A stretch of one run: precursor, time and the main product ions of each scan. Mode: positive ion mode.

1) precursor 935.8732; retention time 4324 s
{551.5408:0.221 552.5352:0.143 578.5634:0.338 579.6379:0.590 580.5654:0.356 605.5862:0.246 606.6022:0.610 607.5839:0.877 608.6713:0.651 632.7125:0.215 633.6323:0.589 634.6330:0.921 635.6447:0.992 636.6361:0.964 660.6082:0.303 661.6195:0.599 662.6318:0.675 918.8773:1.000}

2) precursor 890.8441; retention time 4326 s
{422.3384:0.068 564.6075:0.079 577.5290:0.252 591.5890:0.384 592.5299:0.084 605.6136:0.083 606.6211:0.119 607.6276:0.169 608.6060:0.067 616.5814:0.095 617.7240:0.283 618.5570:0.095 633.5112:0.220 634.6359:0.076 854.9510:0.101 855.8730:0.146 872.8184:0.071 873.8531:1.000}

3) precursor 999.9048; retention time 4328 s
{368.4083:0.154 392.3329:0.258 506.4276:0.143 562.5174:0.198 615.7383:0.185 630.5098:0.185 670.8802:0.154 717.7329:0.144 817.8175:0.170 842.0682:0.239 855.5559:0.151 917.0276:0.182 940.5188:0.151 963.4480:0.206 964.2240:0.174 981.1398:1.000 982.0413:0.763 982.7004:0.229}

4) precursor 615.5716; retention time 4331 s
{225.2781:0.239 271.2576:0.252 273.2328:0.456 281.2532:0.423 289.2455:0.449 291.2782:0.426 299.3258:0.938 307.2888:0.697 309.3297:0.370 317.3110:0.228 319.3080:0.258 333.4134:0.325 345.2476:0.957 347.3003:0.501 373.3232:1.000 375.4384:0.601 557.4191:0.254 597.6079:0.273}

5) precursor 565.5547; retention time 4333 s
{113.1413:0.161 127.0986:0.155 137.1250:0.152 141.1671:0.236 151.1750:0.358 155.1807:0.380 169.1996:0.561 183.1952:0.242 253.2775:1.000 257.2134:0.272 282.3188:0.366 283.3327:0.165 291.3314:0.481 297.3082:0.663 299.3732:0.212 308.3322:0.628 547.6339:0.494 548.3350:0.314}

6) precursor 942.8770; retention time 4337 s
{591.6648:0.030 592.7135:0.077 593.6716:0.094 615.6894:0.038 617.7496:0.037 629.5187:0.027 632.6257:0.028 642.7103:0.046 643.7431:0.045 655.6598:0.030 657.6096:0.029 658.7050:0.044 660.8391:0.051 685.8185:0.066 686.8577:0.055 924.2427:0.039 924.9994:0.081 925.9160:1.000}

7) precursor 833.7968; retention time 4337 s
{97.1014:0.031 104.8634:0.022 125.0000:0.041 134.8231:0.021 166.0699:0.023 178.1577:0.021 184.0730:1.000 185.0766:0.363 186.0772:0.150 187.0815:0.031 232.1897:0.021 251.0072:0.027 257.2466:0.107 271.1445:0.023 271.2646:0.047 315.7802:0.024 337.1609:0.027 616.6143:0.026}

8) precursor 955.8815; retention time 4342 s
{574.5577:0.061 575.6284:0.049 578.6121:0.052 582.6343:0.061 611.7129:0.042 617.6737:0.073 631.5092:0.099 644.5791:0.040 646.9872:0.070 673.8887:0.109 685.9211:0.062 693.6060:0.059 743.5734:0.049 745.8687:0.039 909.6515:0.045 938.0941:0.266 939.0760:0.042 955.8855:1.000}

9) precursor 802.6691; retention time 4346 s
{183.9918:1.000 240.1458:0.070 298.3043:0.057 331.1781:0.076 348.8022:0.076 493.7892:0.055 562.4630:0.057 564.6641:0.057 565.5305:0.059 585.7721:0.101 619.5577:0.093 631.8910:0.135 650.5626:0.074 698.9052:0.084 700.7227:0.059 766.8560:0.135 773.0494:0.075 784.8511:0.761}

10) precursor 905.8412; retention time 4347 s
{295.3490:0.338 341.3128:0.341 342.0802:0.250 565.0262:0.344 577.5713:0.581 578.5295:1.000 604.6991:0.384 606.0492:0.710 606.8126:0.539 622.5402:0.343 631.6090:0.266 720.8826:0.422 868.0516:0.532 869.1785:0.558 879.6879:0.437 882.1212:0.318 887.2357:0.365 887.8605:0.586}

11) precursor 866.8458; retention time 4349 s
{537.5624:0.036 538.6498:0.078 539.6141:0.130 551.6866:0.041 564.6534:0.078 565.6694:0.064 566.6530:0.337 567.6223:0.145 578.6356:0.054 579.6414:0.101 585.5596:0.055 591.6140:0.150 592.6306:0.523 593.6389:0.710 607.7487:0.078 716.0387:0.030 806.9039:0.043 849.6873:1.000}

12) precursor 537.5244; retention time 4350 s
{123.0875:0.052 125.1526:0.039 127.1336:0.140 137.1609:0.058 141.1399:0.139 155.1895:0.125 169.1545:0.160 183.1745:0.094 193.2060:0.050 225.2866:0.177 239.2404:0.060 257.2328:0.052 263.1883:0.377 281.2119:1.000 282.1136:0.081 297.2694:0.296 437.9471:0.044 520.2903:0.102}

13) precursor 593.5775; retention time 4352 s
{136.1685:0.228 155.0368:0.353 169.2195:0.705 212.2276:0.321 253.3163:0.290 254.3136:0.302 281.1831:0.317 289.2754:0.353 291.2062:0.476 307.3563:0.535 308.1479:0.475 309.2856:1.000 310.2953:0.868 318.2768:0.259 323.3254:0.596 324.3609:0.591 325.3209:0.793 327.3969:0.238}

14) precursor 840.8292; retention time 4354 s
{300.2676:0.535 309.1541:0.210 351.2919:0.104 381.4006:0.451 464.4392:0.665 478.4226:0.254 488.4203:0.303 490.4644:0.576 517.4110:0.424 537.5226:0.531 541.6642:0.262 613.5304:0.351 728.8461:0.171 738.9064:0.407 785.5579:0.879 798.7079:0.319 822.7731:1.000}

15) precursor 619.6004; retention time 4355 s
{137.1172:0.328 140.1870:0.201 179.1133:0.183 193.1410:0.330 211.2280:0.240 233.0884:0.295 247.2370:0.518 261.2298:0.230 265.2721:0.196 281.0437:0.201 308.3037:0.408 309.2763:0.308 335.3570:0.285 337.3644:0.293 349.3386:0.307 351.3313:0.193 363.3965:1.000 391.4617:0.231}

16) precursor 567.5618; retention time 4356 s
{113.1027:0.118 128.1608:0.137 156.1727:0.089 183.1555:0.304 197.9610:0.117 212.2596:0.165 225.1853:0.222 226.1017:0.077 237.2088:0.108 250.2809:0.144 253.1936:0.228 255.2587:0.095 281.3202:0.241 297.3252:0.327 309.2291:0.290 310.3607:1.000 311.3012:0.565 327.2809:0.123}

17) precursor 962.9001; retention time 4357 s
{550.6444:0.084 551.6137:0.075 577.5943:0.340 578.5413:0.910 579.5599:0.739 606.6068:0.178 607.5945:0.164 633.7516:0.070 634.6398:0.127 635.6877:0.134 660.7349:0.135 661.6221:0.344 662.6446:0.846 663.6460:1.000 687.7042:0.130 688.6675:0.640 689.6580:0.796 945.8699:0.692}

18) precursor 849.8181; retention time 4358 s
{524.8907:0.102 538.6093:0.190 539.7985:0.110 553.5389:0.087 563.6908:0.080 564.8905:0.237 565.7368:0.472 566.7507:0.223 567.6759:0.271 578.8198:0.131 579.6365:0.108 580.7379:0.086 591.9109:0.237 592.7333:0.858 593.7027:1.000 619.6091:0.078 621.8029:0.144 700.6130:0.075}

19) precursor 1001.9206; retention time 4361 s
{479.5420:0.150 549.2002:0.202 605.7100:0.124 675.0135:0.179 692.8877:0.358 719.6473:0.265 764.9951:0.298 913.2112:0.252 941.2870:0.244 962.0016:0.173 963.4153:0.308 965.8516:0.388 982.8354:0.126 983.7528:0.242 984.8477:0.131 985.7345:0.131 1001.9158:1.000}

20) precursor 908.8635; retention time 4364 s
{317.2579:0.059 373.1957:0.020 392.3377:0.028 404.1385:0.020 494.6687:0.034 579.8375:0.040 607.6236:0.022 627.5629:0.031 635.5325:0.042 721.0496:0.036 776.2374:0.018 832.8878:0.057 864.8286:0.033 872.5891:0.007 890.1788:0.233 908.8580:1.000}

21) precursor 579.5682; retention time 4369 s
{137.1197:0.031 151.0471:0.022 197.1108:0.042 211.0212:0.021 240.2363:0.025 248.1772:0.022 249.2234:0.026 253.2677:0.027 265.1890:0.031 266.2975:0.069 267.2130:0.121 277.2994:0.019 281.2624:0.020 297.3004:0.026 305.2752:0.024 309.2913:0.040 323.3188:0.073 579.5665:1.000}

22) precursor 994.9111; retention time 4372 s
{601.6200:0.103 611.5988:0.051 626.6012:0.126 639.5813:0.064 645.7537:0.080 647.6835:0.079 648.7675:0.285 649.7064:0.258 708.8533:0.050 709.7256:0.095 710.7623:0.096 711.7925:0.174 713.7941:0.122 737.7206:0.091 740.0206:0.086 976.3036:0.073 977.1041:0.181 977.9346:1.000}

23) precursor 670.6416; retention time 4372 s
{238.0498:0.237 276.1067:0.232 331.2605:0.229 364.4060:0.195 370.3940:0.253 372.2281:0.520 389.2960:0.218 391.4389:0.449 392.4503:0.521 417.9424:0.282 473.2799:0.186 487.3769:0.207 559.1413:0.215 610.4594:0.250 614.0836:0.622 630.7975:0.186 653.1171:1.000 653.8572:0.749}

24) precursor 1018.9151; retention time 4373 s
{623.5814:0.616 624.5488:0.447 625.5677:0.281 649.3071:0.337 651.6852:0.267 652.7314:0.282 673.6901:0.905 707.5730:0.217 708.6262:0.192 711.7897:0.244 733.6395:0.295 734.6478:0.214 735.7684:1.000 736.7487:0.422 737.7479:0.419 738.7122:0.463 1001.0717:0.340 1001.9789:0.616}

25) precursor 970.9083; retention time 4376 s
{546.5203:0.110 573.5734:0.101 601.6288:0.618 602.5808:0.444 629.5109:0.166 670.5485:0.097 673.7999:0.095 685.6785:0.157 687.5155:0.214 688.6898:0.235 713.8273:0.155 714.7639:0.298 728.5603:0.092 760.8507:0.114 934.1165:0.113 952.1476:0.461 953.0994:1.000 953.9874:0.990}

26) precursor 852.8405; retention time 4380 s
{95.0856:0.031 109.1007:0.033 123.1178:0.025 128.9800:0.026 146.9814:0.089 184.0731:1.000 298.1776:0.027 400.9988:0.037 551.5065:0.050 552.5057:0.033 553.5208:0.032 578.5213:0.044 579.5336:0.067 606.7287:0.031 621.8663:0.026 647.6415:0.064 793.6013:0.111 811.2735:0.026}

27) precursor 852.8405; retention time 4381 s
{183.9506:0.091 250.9243:0.211 268.0781:0.115 277.2784:0.063 393.4818:0.064 405.3394:0.059 537.4895:0.114 626.0275:0.172 683.7068:0.101 691.5955:0.256 728.3564:0.065 767.7729:0.076 793.6877:1.000 820.6542:0.162 823.8763:0.189 834.8080:0.899 835.9087:0.107 844.0299:0.211}

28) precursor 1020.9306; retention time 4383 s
{651.5590:0.065 653.7163:0.044 663.6465:0.199 673.6740:0.316 719.7742:0.069 721.7228:0.070 735.6531:0.083 736.6184:0.067 737.8153:0.058 763.4742:0.058 764.3818:0.052 960.6913:0.067 961.7651:0.069 977.3774:0.075 1001.5211:0.056 1002.5178:0.101 1003.3630:0.337 1003.9825:1.000}

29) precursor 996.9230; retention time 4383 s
{95.0856:0.651 109.1017:0.652 388.1024:0.644 507.4548:0.604 670.2947:0.618 727.8944:0.616 745.5034:1.000}

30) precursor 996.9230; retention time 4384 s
{632.6700:0.063 647.8893:0.055 648.7789:0.067 649.7763:0.152 675.7130:0.089 689.8644:0.047 716.7719:0.056 787.6910:0.052 826.7112:0.051 884.5217:0.047 909.5393:0.046 936.7852:0.225 937.7657:0.117 939.9580:0.051 940.9763:0.067 978.3314:0.286 979.1224:0.185 979.9598:1.000}

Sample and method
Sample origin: Homo sapiens
MS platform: LTQ Orbitrap Velos
Strain: Calu-3
Time: 36 h
Treatment: mock infection
Method: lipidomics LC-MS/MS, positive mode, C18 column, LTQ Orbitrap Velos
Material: cultured lung cells, lipid extract
Extract: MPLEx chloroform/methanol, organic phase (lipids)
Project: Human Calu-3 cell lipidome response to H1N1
